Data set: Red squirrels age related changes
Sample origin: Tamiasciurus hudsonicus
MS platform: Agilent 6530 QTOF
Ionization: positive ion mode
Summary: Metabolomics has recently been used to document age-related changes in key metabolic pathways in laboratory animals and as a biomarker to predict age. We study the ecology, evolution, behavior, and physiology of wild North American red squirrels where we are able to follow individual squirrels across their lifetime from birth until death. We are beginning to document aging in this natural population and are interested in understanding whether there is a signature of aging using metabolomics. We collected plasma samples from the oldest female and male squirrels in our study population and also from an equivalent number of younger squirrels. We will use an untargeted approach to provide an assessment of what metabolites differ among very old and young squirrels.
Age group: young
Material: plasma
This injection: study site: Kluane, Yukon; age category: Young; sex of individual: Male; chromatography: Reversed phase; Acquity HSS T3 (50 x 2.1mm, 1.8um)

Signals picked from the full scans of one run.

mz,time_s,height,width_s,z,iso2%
659.505,1626,3.5e3,9,-,-
788.626,1626,2.8e3,16,-,-
652.589,1626,5.3e3,8,1,-
677.467,1626,2.7e3,7,1,57
703.497,1626,2.4e3,5,-,-
666.605,1627,1.5e4,8,-,-
693.545,1627,8.8e3,8,1,-
188.979,1627,2.8e3,136,-,-
662.565,1627,2.4e3,9,1,-
185.112,1628,2.5e3,4,-,-
185.108,1629,3.0e3,28,-,-
882.632,1630,2.5e3,4,1,50
896.606,1631,3.3e3,6,-,-
420.319,1631,1.1e4,8,2,-
815.697,1632,3.2e3,10,1,-
605.520,1632,2.6e3,5,1,-
667.599,1636,4.5e3,5,-,-
659.506,1636,2.5e3,9,-,-
631.527,1637,2.7e3,9,1,-
763.620,1638,5.8e3,7,1,23
878.729,1638,8.5e3,67,-,-
827.702,1638,6.0e3,12,1,28
889.698,1638,2.9e3,7,-,-
931.758,1638,2.3e3,22,-,-
453.330,1639,2.5e3,18,1,-
867.686,1639,8.1e3,7,1,-
888.645,1639,4.0e3,9,-,-
753.471,1639,3.3e3,7,1,-
888.793,1639,2.3e3,39,-,-
866.697,1640,1.4e4,6,-,-
305.019,1641,3.0e3,28,-,-
877.726,1642,1.5e4,67,-,-
865.725,1642,1.4e4,53,-,-
683.573,1642,3.0e3,43,-,-
147.955,1643,2.9e3,33,-,-
925.749,1643,2.6e3,23,-,-
875.713,1644,1.4e4,75,-,-
290.929,1644,3.0e3,67,-,-
851.711,1644,2.6e3,15,-,-
272.949,1645,2.9e3,38,-,-
